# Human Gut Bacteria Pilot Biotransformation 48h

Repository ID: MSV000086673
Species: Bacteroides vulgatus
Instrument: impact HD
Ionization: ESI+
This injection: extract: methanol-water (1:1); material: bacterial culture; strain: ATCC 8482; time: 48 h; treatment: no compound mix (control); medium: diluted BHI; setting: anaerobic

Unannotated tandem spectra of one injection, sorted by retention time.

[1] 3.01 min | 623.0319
[
289.9450 | 4
331.9544 | 9
351.9590 | 6
353.9565 | 5
393.9718 | 15
413.9792 | 11
415.9724 | 11
455.9876 | 14
457.9836 | 4
475.9948 | 18
477.9890 | 32
478.9908 | 4
540.0065 | 90
541.0075 | 8
558.0168 | 26
623.0330 | 100
]

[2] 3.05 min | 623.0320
[
213.1238 | 5
215.1400 | 4
289.9428 | 4
291.9371 | 4
331.9553 | 10
351.9597 | 8
373.9620 | 4
393.9722 | 18
413.9760 | 12
415.9725 | 14
455.9877 | 16
457.9850 | 7
475.9932 | 19
477.9892 | 33
540.0061 | 91
541.0074 | 8
558.0176 | 34
623.0319 | 100
]

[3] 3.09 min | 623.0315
[
155.0819 | 8
217.1342 | 8
229.1553 | 26
245.1302 | 6
286.1762 | 13
289.9432 | 5
331.9539 | 9
351.9578 | 9
383.2291 | 36
393.9718 | 22
413.9777 | 11
415.9724 | 14
455.9870 | 17
457.9837 | 6
475.9927 | 21
477.9900 | 36
530.2997 | 5
540.0059 | 96
541.0078 | 10
558.0175 | 38
559.0186 | 4
623.0320 | 100
]

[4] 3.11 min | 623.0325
[
155.0818 | 8
213.1240 | 6
217.1351 | 10
229.1553 | 24
245.1280 | 8
286.1772 | 13
289.9431 | 5
331.9553 | 11
351.9600 | 9
353.9564 | 5
383.2295 | 28
393.9709 | 21
413.9783 | 15
415.9719 | 13
455.9871 | 16
457.9834 | 7
475.9961 | 20
477.9896 | 36
540.0061 | 93
541.0095 | 9
558.0169 | 35
623.0323 | 100
]

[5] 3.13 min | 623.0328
[
213.1228 | 5
217.1326 | 5
229.1546 | 13
269.9373 | 5
286.1778 | 7
289.9443 | 4
331.9537 | 8
333.9525 | 4
351.9604 | 5
373.9640 | 4
383.2293 | 16
393.9699 | 18
413.9794 | 12
415.9742 | 12
455.9866 | 17
457.9863 | 5
475.9939 | 16
477.9896 | 36
540.0060 | 86
541.0084 | 9
558.0181 | 33
623.0325 | 100
]

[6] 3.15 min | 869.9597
[
211.1447 | 14
212.1037 | 35
213.1216 | 23
215.1391 | 94
229.1559 | 36
342.2395 | 46
343.2386 | 15
417.1889 | 16
422.2438 | 29
428.2115 | 16
435.1981 | 30
440.2497 | 22
527.2472 | 18
530.2972 | 13
553.3356 | 76
554.3372 | 20
638.3560 | 23
774.3599 | 17
852.4803 | 55
853.4849 | 29
866.4081 | 100
867.4101 | 42
]

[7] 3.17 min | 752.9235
[
213.1223 | 9
215.1399 | 100
216.1422 | 10
226.1192 | 15
230.1153 | 8
316.1901 | 14
331.1612 | 8
340.1617 | 34
341.1660 | 6
425.2549 | 12
453.2451 | 34
454.2478 | 7
522.2732 | 9
537.3015 | 9
540.2802 | 11
635.3545 | 16
636.3433 | 17
637.3441 | 7
638.3518 | 28
639.3552 | 7
653.3633 | 40
654.3654 | 15
]

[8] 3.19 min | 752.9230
[
70.0667 | 8
213.1236 | 7
215.1396 | 100
216.1448 | 11
226.1207 | 15
230.1129 | 9
244.1276 | 7
316.1884 | 14
340.1611 | 29
357.1874 | 7
425.2496 | 12
453.2465 | 28
454.2458 | 9
537.2957 | 10
540.2769 | 12
620.3395 | 7
635.3470 | 9
636.3367 | 10
638.3537 | 24
639.3549 | 12
653.3625 | 37
654.3648 | 16
]

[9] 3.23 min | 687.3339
[
70.0659 | 7
167.0824 | 6
184.1080 | 4
189.0881 | 5
212.1037 | 18
217.0827 | 21
229.1553 | 100
230.1587 | 16
288.1202 | 10
309.1460 | 6
332.1587 | 3
343.1976 | 5
385.1722 | 3
423.2248 | 4
440.2514 | 21
441.2534 | 6
516.2100 | 4
534.2197 | 16
535.2216 | 5
605.2571 | 3
619.2750 | 3
647.3039 | 7
]

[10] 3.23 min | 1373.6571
[
212.1032 | 18
229.1553 | 34
440.2507 | 96
441.2549 | 24
534.2213 | 15
553.3355 | 12
619.2755 | 8
647.3026 | 13
706.2986 | 6
755.3983 | 8
821.3309 | 24
822.3339 | 8
906.4202 | 11
916.4052 | 25
917.4043 | 8
934.4148 | 100
935.4175 | 37
936.4218 | 15
1086.5413 | 7
1145.5106 | 14
1146.5101 | 7
1373.6589 | 63
]

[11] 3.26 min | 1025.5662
[
245.1147 | 5
342.1832 | 10
355.1625 | 4
373.1716 | 5
455.2658 | 12
472.2893 | 3
486.2664 | 4
555.3291 | 3
583.3246 | 36
584.3267 | 11
653.4027 | 8
654.4035 | 3
682.3917 | 4
781.4611 | 40
782.4635 | 16
783.4675 | 6
810.4025 | 3
827.4297 | 100
828.4320 | 46
829.4342 | 13
830.4371 | 4
1025.5668 | 40
]

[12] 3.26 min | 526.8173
[
70.0665 | 16
86.0965 | 12
155.0808 | 6
169.1349 | 5
171.1147 | 6
171.1479 | 8
183.1483 | 4
229.1554 | 100
230.1583 | 18
240.1610 | 4
313.6956 | 7
314.1926 | 5
342.1863 | 4
376.2192 | 6
376.6841 | 5
398.7488 | 5
410.2505 | 4
425.2094 | 14
425.7097 | 6
441.7658 | 6
523.3318 | 4
524.3383 | 4
]
